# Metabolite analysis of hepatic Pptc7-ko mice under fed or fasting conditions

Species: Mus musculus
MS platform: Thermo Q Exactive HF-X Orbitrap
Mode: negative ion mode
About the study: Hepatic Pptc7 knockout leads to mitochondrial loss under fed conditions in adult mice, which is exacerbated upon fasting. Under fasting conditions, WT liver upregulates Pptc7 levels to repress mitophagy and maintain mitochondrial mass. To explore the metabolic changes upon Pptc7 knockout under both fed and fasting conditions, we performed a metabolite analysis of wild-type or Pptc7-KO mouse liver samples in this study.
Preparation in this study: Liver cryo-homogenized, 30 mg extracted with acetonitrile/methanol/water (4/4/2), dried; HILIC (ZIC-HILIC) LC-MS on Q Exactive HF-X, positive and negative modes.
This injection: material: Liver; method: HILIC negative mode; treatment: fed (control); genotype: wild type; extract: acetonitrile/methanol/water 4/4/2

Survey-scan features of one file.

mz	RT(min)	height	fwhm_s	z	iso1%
471.827	22.15	1.5e6	23	-	-
492.799	22.15	9.8e5	11	-	-
256.869	22.15	8.4e5	17	-	-
450.842	22.15	6.8e5	6	-	-
295.887	22.16	4.0e6	21	-	-
296.884	22.16	1.6e6	17	-	-
76.969	22.16	1.5e6	7	-	-
128.034	22.16	1.0e6	80	-	-
234.975	22.16	6.9e5	24	-	-
155.946	22.17	1.8e6	39	1	13
276.930	22.17	1.1e6	22	-	-
292.981	22.17	7.4e5	3	-	-
84.950	22.18	3.8e6	5	-	-
91.029	22.18	1.1e6	6	-	-
232.991	22.18	1.3e6	5	-	-
129.055	22.18	7.1e5	58	-	-
292.986	22.18	6.9e5	7	-	-
209.934	22.18	6.2e5	12	-	-
233.158	22.19	1.2e6	4	-	-
73.028	22.22	2.8e6	6	-	-
87.008	22.22	1.2e6	52	-	-
85.003	22.23	1.3e6	10	-	-
275.930	22.24	4.8e6	27	-	-
284.267	22.24	4.3e6	50	-	-
351.221	22.24	3.2e6	37	-	-
379.252	22.24	1.9e6	43	-	-
88.039	22.24	9.1e5	62	-	-
75.008	22.24	7.1e5	57	-	-
277.927	22.24	6.6e5	20	-	-
312.953	22.24	6.2e5	23	-	-
84.950	22.25	4.2e6	2	-	-
124.006	22.25	2.5e6	12	-	-
232.989	22.25	1.3e6	10	-	-
158.911	22.25	1.1e6	78	-	-
292.983	22.25	7.0e5	4	-	-
437.857	22.25	6.6e5	49	-	-
130.930	22.25	6.3e5	19	-	-
265.148	22.25	6.1e5	44	-	-
155.036	22.25	6.6e5	15	-	-
241.217	22.26	7.1e5	45	1	25
269.212	22.26	6.9e5	65	-	-
154.966	22.27	6.1e5	26	-	-
73.028	22.29	2.9e6	4	-	-
91.029	22.29	1.0e6	3	-	-
160.911	22.30	1.1e6	79	-	-
454.814	22.30	1.0e6	34	-	-
157.122	22.30	9.2e5	55	-	-
101.060	22.31	1.7e6	52	-	-
429.198	22.31	1.3e6	35	-	-
227.201	22.31	1.3e6	49	-	-
279.233	22.31	1.0e6	63	-	-
457.229	22.31	8.9e5	27	-	-
269.248	22.31	7.2e5	44	-	-
513.783	22.31	6.9e5	17	-	-
143.107	22.31	6.2e5	53	-	-
294.895	22.33	2.2e6	5	-	-
310.547	22.33	1.5e6	9	-	-
292.567	22.33	1.4e6	9	-	-
485.282	22.33	1.0e6	45	-	-
311.252	22.33	9.2e5	5	-	-
311.263	22.33	7.5e5	17	-	-
199.170	22.33	3.0e6	103	1	17
76.969	22.33	1.2e6	5	-	-
91.029	22.33	9.0e5	2	-	-
293.212	22.33	8.8e5	32	-	-
129.091	22.33	7.2e5	49	-	-
281.248	22.34	2.3e6	50	-	-
115.075	22.34	6.2e5	18	-	-
135.970	22.35	3.1e6	47	-	-
124.006	22.35	2.3e6	13	-	-
91.029	22.36	1.1e6	3	-	-
136.935	22.36	7.2e5	27	-	-
248.973	22.38	3.2e6	49	-	-
85.003	22.38	1.5e6	10	-	-
76.969	22.38	1.0e6	15	-	-
83.024	22.39	7.7e5	55	-	-
293.177	22.39	6.0e5	10	-	-
352.223	22.39	5.9e5	43	-	-
91.029	22.41	1.1e6	4	-	-
134.046	22.41	9.9e5	58	-	-
232.857	22.41	9.0e5	8	-	-
232.694	22.42	3.1e6	28	-	-
154.876	22.42	1.7e6	26	-	-
233.159	22.42	1.1e6	14	-	-
172.810	22.42	7.1e5	26	-	-
85.003	22.44	1.4e6	3	-	-
257.239	22.44	6.9e5	51	-	-
233.152	22.46	1.9e6	25	-	-
155.124	22.46	9.9e5	31	-	-
232.861	22.46	9.5e5	6	-	-
84.950	22.47	4.3e6	22	-	-
73.028	22.47	3.5e6	14	-	-
91.029	22.48	9.8e5	4	-	-
253.217	22.52	9.0e5	45	-	-
450.834	22.52	7.7e5	40	-	-
208.072	22.52	6.5e5	41	-	-
232.992	22.52	6.1e5	11	-	-
73.028	22.58	3.4e6	8	-	-
232.857	22.59	7.4e5	14	-	-
91.029	22.60	1.0e6	6	-	-
85.003	22.64	1.7e6	16	-	-
91.029	22.64	1.2e6	9	-	-
315.872	22.64	7.0e5	58	-	-
374.840	22.65	1.2e6	57	-	-
374.948	22.65	6.2e5	45	-	-
333.883	22.65	6.0e5	48	-	-
294.895	22.69	1.2e6	5	-	-
135.970	22.70	3.0e6	23	-	-
232.988	22.73	7.9e5	16	-	-
376.890	22.74	1.1e6	55	-	-
140.907	22.74	7.9e5	28	-	-
146.849	22.74	7.4e5	28	-	-
147.079	22.74	5.9e5	29	-	-
141.123	22.74	5.9e5	37	-	-
117.928	22.75	8.4e5	55	-	-
73.028	22.76	3.2e6	9	-	-
85.003	22.76	1.7e6	8	-	-
84.950	22.77	4.1e6	23	-	-
76.969	22.77	7.5e5	19	-	-
314.873	22.77	3.2e6	57	-	-
124.001	22.80	3.3e6	38	-	-
114.935	22.80	3.0e6	51	-	-
116.933	22.80	1.5e6	48	-	-
91.029	22.85	1.0e6	8	-	-
124.001	22.86	3.6e6	12	-	-
162.981	22.87	2.7e6	67	-	-
123.901	22.87	1.1e6	15	-	-
116.971	22.87	7.4e5	30	-	-
218.958	22.87	6.2e5	25	-	-
147.962	22.92	6.2e5	17	-	-
140.985	22.93	7.1e5	8	-	-
171.027	22.93	6.2e5	15	-	-
174.001	22.93	6.0e5	15	-	-
316.924	22.94	1.2e6	42	-	-
534.820	22.94	9.9e5	32	1	33
475.853	22.94	6.8e5	15	-	-
127.000	22.94	6.4e5	31	-	-
143.020	22.94	6.3e5	38	-	-
330.902	22.94	6.3e5	32	-	-
418.913	22.94	6.0e5	9	-	-
116.024	22.95	1.6e6	80	-	-
148.969	22.95	9.1e5	38	-	-
294.895	22.95	7.9e5	8	1	24
672.764	22.95	6.4e5	15	1	38
654.808	22.95	6.2e5	15	-	-
93.008	22.96	1.4e6	58	-	-
119.946	22.96	1.1e6	44	-	-
392.905	22.98	2.9e6	58	-	-
244.897	22.98	2.8e6	10	-	-
474.853	22.98	2.3e6	15	-	-
594.787	22.98	1.3e6	35	-	-
68.013	22.98	1.2e6	46	-	-
162.939	22.98	1.1e6	47	-	-
235.973	22.98	8.3e5	13	-	-
243.899	22.98	7.7e5	12	-	-
254.961	22.99	4.1e6	20	-	-
223.020	22.99	3.3e6	31	-	-
156.990	22.99	2.9e6	34	-	-
332.884	22.99	2.8e6	58	-	-
254.906	22.99	2.3e6	40	-	-
305.023	22.99	2.3e6	15	-	-
414.887	22.99	2.2e6	15	1	22
336.909	22.99	1.9e6	15	-	-
516.810	22.99	1.5e6	33	-	-
337.236	22.99	1.4e6	44	1	26
396.930	22.99	1.3e6	15	-	-
456.843	22.99	1.2e6	15	-	-
123.901	22.99	1.1e6	5	-	-
102.019	22.99	9.8e5	27	-	-
396.876	22.99	9.2e5	17	-	-
231.943	22.99	8.6e5	22	-	-
217.002	22.99	7.8e5	18	-	-
140.985	22.99	7.5e5	3	-	-
120.037	22.99	7.1e5	26	-	-
158.938	22.99	6.7e5	19	-	-
276.943	22.99	6.6e5	14	-	-
336.964	22.99	6.0e5	11	-	-
